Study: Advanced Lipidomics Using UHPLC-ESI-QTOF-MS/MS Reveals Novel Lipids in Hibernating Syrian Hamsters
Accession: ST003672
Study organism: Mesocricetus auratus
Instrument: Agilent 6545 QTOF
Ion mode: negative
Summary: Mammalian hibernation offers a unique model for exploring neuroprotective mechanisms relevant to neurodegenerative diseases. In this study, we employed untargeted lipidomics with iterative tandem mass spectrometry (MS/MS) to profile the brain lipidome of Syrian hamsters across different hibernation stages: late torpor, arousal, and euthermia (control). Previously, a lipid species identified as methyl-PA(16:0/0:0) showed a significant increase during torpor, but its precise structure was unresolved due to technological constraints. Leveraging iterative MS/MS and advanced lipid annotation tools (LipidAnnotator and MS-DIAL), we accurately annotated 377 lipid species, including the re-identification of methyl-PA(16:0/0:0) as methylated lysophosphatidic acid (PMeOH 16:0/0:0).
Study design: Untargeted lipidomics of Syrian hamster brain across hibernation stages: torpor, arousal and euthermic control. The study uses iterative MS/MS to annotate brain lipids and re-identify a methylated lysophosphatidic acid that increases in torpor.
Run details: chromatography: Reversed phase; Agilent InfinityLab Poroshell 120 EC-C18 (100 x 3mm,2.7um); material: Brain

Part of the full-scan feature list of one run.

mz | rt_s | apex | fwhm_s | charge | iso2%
223.028 | 62 | 1.9e3 | 3 | - | -
239.060 | 62 | 1.6e3 | 3 | - | -
221.154 | 62 | 1.3e3 | 6 | - | -
179.056 | 62 | 8.1e2 | 5 | - | -
178.973 | 62 | 5.7e2 | 7 | - | -
102.964 | 63 | 6.1e2 | 8 | - | -
359.242 | 64 | 7.9e2 | 9 | - | -
161.006 | 64 | 6.7e2 | 10 | - | -
268.200 | 65 | 2.6e3 | 8 | - | -
271.227 | 65 | 1.4e3 | 6 | - | -
514.324 | 66 | 8.4e2 | 10 | - | -
207.139 | 66 | 6.1e2 | 5 | - | -
373.271 | 66 | 5.8e2 | 3 | - | -
466.264 | 66 | 5.7e2 | 5 | - | -
154.062 | 66 | 7.5e2 | 20 | - | -
375.216 | 66 | 7.0e2 | 3 | - | -
279.196 | 67 | 1.0e3 | 10 | - | -
369.263 | 67 | 6.0e2 | 4 | - | -
315.253 | 67 | 2.9e3 | 10 | 1 | -
194.082 | 67 | 5.8e2 | 10 | - | -
300.226 | 68 | 7.4e2 | 4 | - | -
343.226 | 68 | 7.0e2 | 4 | - | -
299.222 | 69 | 3.3e3 | 7 | - | -
537.343 | 69 | 6.5e2 | 32 | - | -
263.164 | 69 | 6.1e2 | 3 | - | -
415.279 | 69 | 6.1e2 | 4 | - | -
289.087 | 69 | 1.2e3 | 3 | - | -
337.238 | 70 | 3.2e3 | 12 | - | -
191.019 | 70 | 1.2e3 | 44 | - | -
481.316 | 70 | 6.0e2 | 7 | - | -
207.102 | 70 | 6.0e2 | 3 | - | -
317.211 | 70 | 1.6e3 | 3 | - | -
463.305 | 71 | 8.5e2 | 6 | - | -
485.310 | 71 | 7.3e2 | 4 | - | -
596.356 | 72 | 8.0e2 | 5 | 1 | -
510.283 | 73 | 3.1e3 | 7 | - | -
492.273 | 73 | 2.0e3 | 5 | 1 | -
511.287 | 74 | 1.2e3 | 6 | - | -
287.222 | 74 | 7.8e2 | 5 | - | -
395.219 | 74 | 6.4e2 | 5 | - | -
265.147 | 75 | 3.5e3 | 4 | 1 | -
289.086 | 75 | 1.2e3 | 5 | - | -
279.232 | 75 | 6.5e2 | 6 | - | -
405.285 | 75 | 1.1e3 | 6 | - | -
379.246 | 76 | 1.8e3 | 3 | - | -
343.245 | 76 | 9.4e2 | 4 | - | -
185.154 | 76 | 1.8e3 | 3 | - | -
243.196 | 76 | 1.1e3 | 4 | - | -
429.291 | 76 | 6.1e2 | 5 | - | -
208.098 | 77 | 1.6e3 | 3 | - | -
451.307 | 77 | 1.2e3 | 3 | 1 | -
178.972 | 77 | 6.2e2 | 6 | - | -
101.934 | 77 | 5.8e2 | 12 | - | -
479.322 | 77 | 5.7e2 | 15 | - | -
403.269 | 78 | 8.6e2 | 11 | - | -
421.280 | 78 | 7.0e2 | 4 | - | -
577.278 | 78 | 6.1e2 | 3 | - | -
507.333 | 80 | 8.9e2 | 2 | 1 | -
319.228 | 80 | 2.5e3 | 4 | 1 | -
389.255 | 81 | 2.0e3 | 4 | - | -
401.305 | 81 | 6.9e2 | 3 | - | -
400.306 | 81 | 1.5e3 | 3 | - | -
359.241 | 81 | 6.8e2 | 7 | - | -
358.250 | 81 | 6.4e2 | 7 | - | -
377.230 | 82 | 9.8e2 | 4 | - | -
279.232 | 82 | 7.4e2 | 3 | - | -
379.246 | 82 | 2.6e3 | 3 | 1 | -
395.235 | 82 | 1.3e3 | 2 | - | -
429.298 | 82 | 2.0e3 | 3 | 1 | -
257.212 | 83 | 8.3e2 | 4 | - | -
461.250 | 83 | 7.4e2 | 3 | - | -
611.318 | 84 | 7.3e2 | 4 | - | -
223.206 | 85 | 7.3e2 | 3 | - | -
226.164 | 85 | 6.0e2 | 16 | - | -
309.173 | 85 | 1.4e3 | 4 | - | -
327.253 | 85 | 5.6e2 | 8 | - | -
685.319 | 86 | 1.2e3 | 4 | - | -
317.211 | 86 | 2.6e3 | 3 | 1 | -
433.296 | 86 | 1.0e3 | 3 | 1 | -
311.258 | 86 | 9.7e2 | 6 | - | -
355.285 | 86 | 7.5e2 | 4 | - | -
217.003 | 87 | 1.3e3 | 40 | - | -
538.314 | 87 | 1.1e3 | 10 | - | -
686.323 | 87 | 5.8e2 | 4 | - | -
311.168 | 87 | 2.7e3 | 8 | 1 | -
445.295 | 87 | 1.7e3 | 3 | 1 | -
522.320 | 87 | 1.2e3 | 5 | 1 | -
415.271 | 87 | 3.2e3 | 4 | 1 | -
666.059 | 88 | 9.3e2 | 3 | - | -
285.205 | 88 | 7.3e2 | 6 | - | -
432.304 | 88 | 5.7e2 | 6 | - | -
364.960 | 88 | 6.6e2 | 39 | - | -
494.288 | 88 | 8.5e2 | 5 | - | -
323.259 | 88 | 2.0e3 | 6 | - | -
309.242 | 89 | 7.3e2 | 12 | - | -
271.227 | 90 | 2.2e3 | 3 | 1 | -
353.200 | 90 | 6.0e2 | 3 | - | -
99.023 | 90 | 5.8e2 | 33 | - | -
400.306 | 90 | 1.4e3 | 3 | 1 | -
520.304 | 91 | 7.0e2 | 4 | 1 | -
597.302 | 91 | 5.7e2 | 4 | - | -
416.299 | 91 | 5.7e2 | 7 | - | -
429.286 | 92 | 7.9e2 | 10 | - | -
120.039 | 92 | 5.6e2 | 15 | - | -
711.335 | 92 | 7.7e2 | 4 | - | -
282.957 | 92 | 1.0e3 | 7 | - | -
666.059 | 93 | 1.7e3 | 4 | 1 | -
293.212 | 93 | 3.4e3 | 6 | - | -
415.285 | 93 | 9.5e2 | 2 | - | -
549.281 | 93 | 6.9e2 | 2 | - | -
294.215 | 94 | 9.8e2 | 6 | - | -
403.270 | 94 | 6.4e2 | 4 | - | -
296.231 | 94 | 3.3e3 | 3 | - | -
367.249 | 94 | 1.2e3 | 11 | - | -
312.254 | 95 | 6.2e2 | 3 | - | -
523.267 | 95 | 2.4e3 | 3 | - | -
321.243 | 96 | 3.2e3 | 4 | 1 | -
384.275 | 96 | 9.3e2 | 5 | - | -
524.270 | 96 | 5.9e2 | 4 | - | -
648.351 | 97 | 6.7e2 | 2 | - | -
271.227 | 98 | 1.6e3 | 4 | 1 | -
369.264 | 98 | 7.1e2 | 5 | - | -
493.257 | 98 | 5.8e2 | 3 | - | -
362.290 | 98 | 9.2e2 | 4 | - | -
594.341 | 98 | 7.8e2 | 4 | 1 | -
178.972 | 99 | 5.6e2 | 5 | - | -
704.341 | 99 | 7.5e2 | 6 | 1 | -
461.290 | 99 | 5.8e2 | 5 | - | -
668.376 | 99 | 6.8e2 | 4 | - | -
682.392 | 100 | 9.5e2 | 4 | - | -
447.309 | 100 | 2.8e3 | 3 | 1 | -
606.304 | 100 | 5.7e2 | 4 | - | -
161.006 | 100 | 5.7e2 | 22 | - | -
225.185 | 100 | 2.2e3 | 6 | - | -
281.212 | 101 | 1.1e3 | 4 | - | -
678.325 | 101 | 1.4e3 | 4 | - | -
315.253 | 101 | 6.4e2 | 8 | - | -
549.283 | 102 | 9.7e2 | 4 | - | -
353.233 | 102 | 6.2e2 | 7 | - | -
679.329 | 102 | 6.6e2 | 6 | - | -
433.316 | 102 | 2.4e3 | 8 | 1 | -
284.231 | 102 | 1.6e3 | 7 | - | -
313.238 | 103 | 2.1e3 | 11 | - | -
551.298 | 103 | 2.0e3 | 3 | 1 | -
465.312 | 103 | 6.4e2 | 23 | - | -
435.312 | 103 | 5.8e2 | 8 | - | -
441.202 | 104 | 9.3e2 | 4 | - | -
325.184 | 104 | 2.6e3 | 12 | 1 | -
221.154 | 104 | 1.3e3 | 4 | - | -
299.254 | 104 | 1.2e3 | 9 | - | -
389.290 | 104 | 6.1e2 | 63 | - | -
366.264 | 104 | 2.7e3 | 3 | 1 | -
293.178 | 104 | 1.3e3 | 4 | 1 | -
449.312 | 104 | 1.2e3 | 5 | 1 | -
270.215 | 104 | 1.9e3 | 2 | - | -
465.316 | 105 | 6.3e2 | 3 | - | -
626.330 | 105 | 1.2e3 | 3 | 1 | -
410.291 | 105 | 1.1e3 | 5 | 1 | -
563.298 | 105 | 2.9e3 | 4 | 1 | -
329.231 | 105 | 5.7e2 | 9 | - | -
565.313 | 106 | 8.9e2 | 4 | - | -
421.235 | 106 | 8.7e2 | 3 | - | -
253.082 | 106 | 6.7e2 | 5 | - | -
429.299 | 107 | 1.1e3 | 5 | - | -
183.102 | 107 | 6.8e2 | 11 | - | -
119.924 | 107 | 6.1e2 | 10 | - | -
326.241 | 107 | 8.1e2 | 4 | - | -
640.346 | 107 | 6.4e2 | 6 | - | -
285.243 | 107 | 6.1e2 | 2 | - | -
608.319 | 107 | 6.1e2 | 5 | - | -
636.386 | 107 | 6.0e2 | 4 | - | -
314.241 | 107 | 6.2e2 | 3 | - | -
325.238 | 108 | 3.5e3 | 4 | - | -
497.325 | 108 | 2.0e3 | 4 | 1 | -
431.281 | 108 | 2.8e3 | 3 | 1 | -
787.387 | 108 | 7.3e2 | 5 | - | -
282.251 | 108 | 5.9e2 | 22 | - | -
365.233 | 109 | 6.6e2 | 3 | - | -
594.340 | 109 | 3.6e3 | 3 | 1 | -
453.321 | 109 | 6.7e2 | 4 | - | -
381.264 | 110 | 1.0e3 | 15 | - | -
465.309 | 110 | 7.1e2 | 7 | - | -
459.311 | 110 | 1.8e3 | 4 | - | -
577.313 | 110 | 1.1e3 | 4 | - | -
676.344 | 110 | 6.1e2 | 4 | - | -
415.306 | 111 | 5.9e2 | 8 | - | -
477.319 | 111 | 9.2e2 | 4 | - | -
605.309 | 111 | 8.3e2 | 2 | - | -
460.314 | 111 | 6.2e2 | 4 | - | -
319.229 | 111 | 5.9e2 | 11 | - | -
531.330 | 111 | 1.1e3 | 4 | 1 | -
613.333 | 111 | 5.7e2 | 5 | - | -
690.360 | 112 | 8.7e2 | 5 | - | -
385.259 | 112 | 7.0e2 | 3 | - | -
619.325 | 112 | 6.8e2 | 4 | - | -
169.086 | 112 | 5.8e2 | 4 | - | -
609.359 | 112 | 1.6e3 | 4 | 1 | -
317.230 | 112 | 8.6e2 | 5 | - | -
447.310 | 113 | 1.5e3 | 5 | 1 | -
392.280 | 113 | 3.2e3 | 5 | - | -
680.341 | 113 | 1.3e3 | 5 | - | -
696.337 | 113 | 6.1e2 | 7 | - | -
579.330 | 113 | 1.0e3 | 3 | 1 | -
450.262 | 113 | 8.2e2 | 5 | - | -
431.279 | 114 | 1.3e3 | 2 | - | -
326.270 | 114 | 1.3e3 | 4 | - | -
324.258 | 114 | 7.8e2 | 6 | - | -
650.402 | 114 | 9.9e2 | 4 | - | -
698.352 | 115 | 1.3e3 | 7 | 1 | -
393.284 | 115 | 7.2e2 | 5 | - | -
123.968 | 115 | 1.2e3 | 25 | - | -
377.230 | 115 | 6.3e2 | 6 | - | -
417.287 | 115 | 2.3e3 | 4 | 1 | -
362.237 | 115 | 2.3e3 | 3 | 1 | -
339.253 | 116 | 1.5e3 | 7 | 1 | -
417.321 | 117 | 1.1e3 | 10 | - | -
251.237 | 117 | 7.4e2 | 2 | - | -
574.275 | 118 | 1.0e3 | 5 | - | -
102.965 | 118 | 7.9e2 | 11 | - | -
566.310 | 118 | 3.1e3 | 4 | 1 | 10
720.372 | 118 | 7.0e2 | 6 | - | -
124.966 | 119 | 9.3e2 | 22 | - | -
588.291 | 119 | 6.8e2 | 4 | - | -
388.267 | 119 | 6.8e2 | 3 | - | -
285.243 | 119 | 7.0e2 | 4 | - | -
636.387 | 119 | 1.2e3 | 4 | 1 | -
445.295 | 119 | 1.0e3 | 4 | 1 | -
407.316 | 120 | 9.9e2 | 4 | 1 | -
447.311 | 120 | 1.9e3 | 3 | - | -
373.270 | 120 | 1.4e3 | 4 | 1 | -
149.979 | 120 | 5.9e2 | 18 | - | -
120.039 | 120 | 5.7e2 | 20 | - | -
101.967 | 120 | 1.3e3 | 25 | - | -
593.345 | 120 | 1.1e3 | 4 | - | -
634.371 | 120 | 7.5e2 | 4 | - | -
431.303 | 121 | 3.1e3 | 4 | 1 | -
369.264 | 121 | 1.3e3 | 10 | 1 | -
167.975 | 121 | 1.1e3 | 31 | - | -
411.275 | 121 | 7.3e2 | 6 | - | -
351.290 | 121 | 7.6e2 | 3 | - | -
239.201 | 122 | 2.1e3 | 7 | - | -
433.318 | 122 | 1.2e3 | 4 | - | -
448.314 | 122 | 7.2e2 | 5 | - | -
465.309 | 122 | 6.4e2 | 7 | - | -
311.223 | 122 | 6.3e2 | 6 | - | -
362.237 | 122 | 6.1e2 | 4 | - | -
571.288 | 122 | 1.5e3 | 4 | 1 | -
664.419 | 122 | 1.3e3 | 4 | 1 | -
524.278 | 122 | 1.2e3 | 3 | - | -
639.350 | 123 | 6.5e2 | 5 | - | -
522.283 | 123 | 9.4e2 | 4 | - | -
394.295 | 124 | 6.4e2 | 6 | - | -
343.247 | 124 | 2.1e3 | 8 | 1 | 32
251.238 | 125 | 6.8e2 | 4 | - | -
496.268 | 125 | 6.6e2 | 4 | - | -
715.358 | 125 | 5.8e2 | 4 | - | -
651.407 | 125 | 1.1e3 | 3 | - | -
379.247 | 125 | 6.8e2 | 13 | - | -
650.403 | 126 | 2.8e3 | 3 | - | -
450.330 | 126 | 1.9e3 | 4 | - | -
593.314 | 126 | 9.7e2 | 4 | - | -
389.255 | 126 | 6.0e2 | 10 | - | -
732.406 | 126 | 5.7e2 | 5 | - | -
735.333 | 126 | 9.1e2 | 4 | - | -
531.329 | 126 | 6.6e2 | 4 | - | -
380.280 | 126 | 6.6e2 | 5 | - | -
500.278 | 127 | 9.8e2 | 4 | - | -
459.331 | 127 | 8.1e2 | 2 | - | -
312.254 | 127 | 7.0e2 | 4 | - | -
352.285 | 127 | 2.3e3 | 5 | 1 | -
382.296 | 127 | 8.8e2 | 4 | - | -
325.238 | 127 | 6.2e2 | 6 | - | -
358.250 | 127 | 6.0e2 | 21 | - | -
429.299 | 127 | 1.5e3 | 4 | 1 | -
388.252 | 127 | 1.3e3 | 5 | - | -
592.325 | 128 | 1.6e3 | 4 | - | -
367.285 | 128 | 9.9e2 | 5 | - | -
578.309 | 128 | 1.6e3 | 5 | 1 | -
353.304 | 128 | 7.7e2 | 4 | - | -
431.307 | 128 | 1.3e3 | 4 | 1 | -
594.339 | 128 | 7.6e2 | 4 | - | -
664.347 | 128 | 8.1e2 | 8 | - | -
168.972 | 129 | 3.6e3 | 104 | - | -
405.286 | 129 | 6.8e2 | 6 | - | -
608.321 | 129 | 5.7e2 | 6 | - | -
463.306 | 130 | 6.1e2 | 6 | - | -
750.282 | 130 | 6.7e2 | 6 | - | -
309.204 | 130 | 6.6e2 | 3 | - | -
293.211 | 130 | 1.6e3 | 5 | - | -
368.281 | 130 | 1.5e3 | 6 | - | -
483.273 | 130 | 6.3e2 | 4 | - | -
340.285 | 131 | 3.4e3 | 4 | 1 | -
299.258 | 131 | 1.7e3 | 4 | 1 | -
411.275 | 131 | 7.9e2 | 6 | - | -
983.019 | 131 | 7.8e2 | 3 | - | -
646.297 | 131 | 2.4e3 | 5 | 1 | 10
597.304 | 131 | 8.4e2 | 4 | - | -
506.288 | 132 | 3.5e3 | 4 | 1 | -
638.330 | 132 | 1.4e3 | 5 | - | -
668.278 | 132 | 1.2e3 | 5 | 1 | -
665.421 | 132 | 1.1e3 | 4 | 1 | -
337.237 | 132 | 6.6e2 | 7 | - | -
151.025 | 132 | 7.0e2 | 4 | - | -
622.336 | 132 | 1.4e3 | 5 | - | -
99.023 | 132 | 6.1e2 | 10 | - | -
664.419 | 132 | 3.1e3 | 4 | - | -
283.228 | 132 | 8.5e2 | 3 | - | -
447.310 | 133 | 1.1e3 | 5 | 1 | -
399.283 | 134 | 2.4e3 | 6 | 1 | -
494.289 | 134 | 6.3e2 | 5 | - | -
536.298 | 134 | 1.8e3 | 4 | 1 | -
423.251 | 135 | 3.3e3 | 4 | 1 | -
522.283 | 135 | 1.9e3 | 4 | 1 | -
636.351 | 135 | 1.4e3 | 4 | 1 | -
326.275 | 135 | 6.0e2 | 6 | - | -
340.251 | 135 | 5.7e2 | 5 | - | -
339.252 | 136 | 1.1e3 | 7 | - | -
550.315 | 136 | 9.2e2 | 4 | - | -
352.249 | 136 | 5.7e2 | 5 | - | -
800.385 | 137 | 6.4e2 | 5 | - | -
620.355 | 137 | 6.0e2 | 5 | - | -
1006.009 | 137 | 5.9e2 | 40 | - | -
724.403 | 137 | 5.8e2 | 3 | - | -
239.066 | 137 | 6.4e2 | 3 | - | -
463.305 | 138 | 8.4e2 | 4 | - | -
338.268 | 138 | 1.4e3 | 4 | - | -
369.264 | 138 | 8.6e2 | 4 | - | -
553.314 | 138 | 8.9e2 | 5 | - | -
461.291 | 138 | 8.7e2 | 2 | - | -
340.285 | 138 | 1.1e3 | 3 | 1 | -
539.299 | 139 | 9.1e2 | 4 | 1 | -
341.268 | 139 | 5.6e2 | 15 | - | -
551.298 | 139 | 2.1e3 | 4 | 1 | -
431.305 | 139 | 1.0e3 | 8 | - | -
666.362 | 139 | 1.2e3 | 4 | - | -
353.269 | 140 | 6.1e2 | 5 | - | -
509.288 | 140 | 1.4e3 | 5 | 1 | -
354.265 | 140 | 1.2e3 | 4 | 1 | -
353.306 | 140 | 1.2e3 | 3 | 1 | -
343.248 | 140 | 3.1e3 | 5 | 1 | -
412.306 | 141 | 1.2e3 | 6 | - | -
660.351 | 141 | 8.0e2 | 4 | - | -
369.300 | 141 | 6.9e2 | 13 | - | -
135.030 | 141 | 6.5e2 | 8 | - | -
325.275 | 141 | 2.7e3 | 4 | 1 | -
608.320 | 141 | 6.8e2 | 4 | - | -
506.288 | 141 | 1.4e3 | 4 | 1 | -
534.320 | 141 | 1.4e3 | 3 | - | -
678.434 | 141 | 7.7e2 | 4 | 1 | -
622.337 | 141 | 6.8e2 | 5 | - | -
99.023 | 141 | 6.5e2 | 7 | - | -
716.494 | 142 | 6.2e2 | 4 | - | -
483.296 | 142 | 5.9e2 | 3 | - | -
335.220 | 142 | 9.9e2 | 7 | - | -
412.343 | 142 | 7.8e2 | 2 | - | -
366.301 | 143 | 3.3e3 | 6 | - | -
311.259 | 143 | 8.9e2 | 8 | - | -
521.299 | 143 | 8.8e2 | 5 | - | -
349.274 | 143 | 5.7e2 | 10 | - | -
429.288 | 143 | 6.1e2 | 4 | - | -
415.272 | 143 | 5.9e2 | 4 | - | -
520.304 | 143 | 2.8e3 | 4 | - | -
674.367 | 143 | 8.7e2 | 4 | 1 | -
367.303 | 143 | 1.0e3 | 6 | - | -
505.254 | 144 | 9.8e2 | 4 | - | -
562.314 | 144 | 8.3e2 | 5 | - | -
151.026 | 144 | 7.1e2 | 6 | - | -
576.330 | 144 | 1.0e3 | 5 | 1 | -
491.241 | 144 | 5.8e2 | 2 | - | -
299.258 | 145 | 1.3e3 | 5 | - | -
352.288 | 145 | 8.0e2 | 5 | - | -
437.267 | 145 | 1.3e3 | 4 | 1 | -
366.265 | 145 | 8.6e2 | 5 | - | -
390.322 | 145 | 6.6e2 | 4 | - | -
567.328 | 145 | 6.5e2 | 3 | - | -
351.290 | 145 | 1.1e3 | 9 | - | -
636.349 | 145 | 1.1e3 | 5 | - | -
497.311 | 145 | 7.0e2 | 3 | - | -
358.250 | 145 | 5.7e2 | 24 | - | -
634.336 | 146 | 1.3e3 | 4 | 1 | -
517.338 | 146 | 1.2e3 | 3 | - | -
710.422 | 146 | 7.1e2 | 4 | - | -
473.321 | 146 | 7.9e2 | 7 | - | -
443.301 | 147 | 1.1e3 | 4 | 1 | -
409.300 | 147 | 6.8e2 | 9 | - | -
515.325 | 147 | 5.9e2 | 7 | - | -
578.345 | 147 | 8.8e2 | 4 | - | -
523.326 | 147 | 7.3e2 | 5 | - | -
736.366 | 148 | 5.9e2 | 7 | - | -
411.290 | 148 | 1.8e3 | 4 | 1 | -
395.280 | 148 | 6.5e2 | 7 | - | -
648.352 | 149 | 9.3e2 | 6 | 1 | -
534.281 | 150 | 9.4e2 | 3 | - | -
369.264 | 150 | 6.6e2 | 8 | - | -
401.342 | 150 | 5.7e2 | 2 | - | -
323.259 | 150 | 1.2e3 | 5 | 1 | -
433.296 | 150 | 9.0e2 | 4 | - | -
579.330 | 151 | 2.6e3 | 4 | 1 | 10
356.280 | 151 | 2.5e3 | 4 | 1 | -
692.449 | 151 | 7.3e2 | 5 | - | -
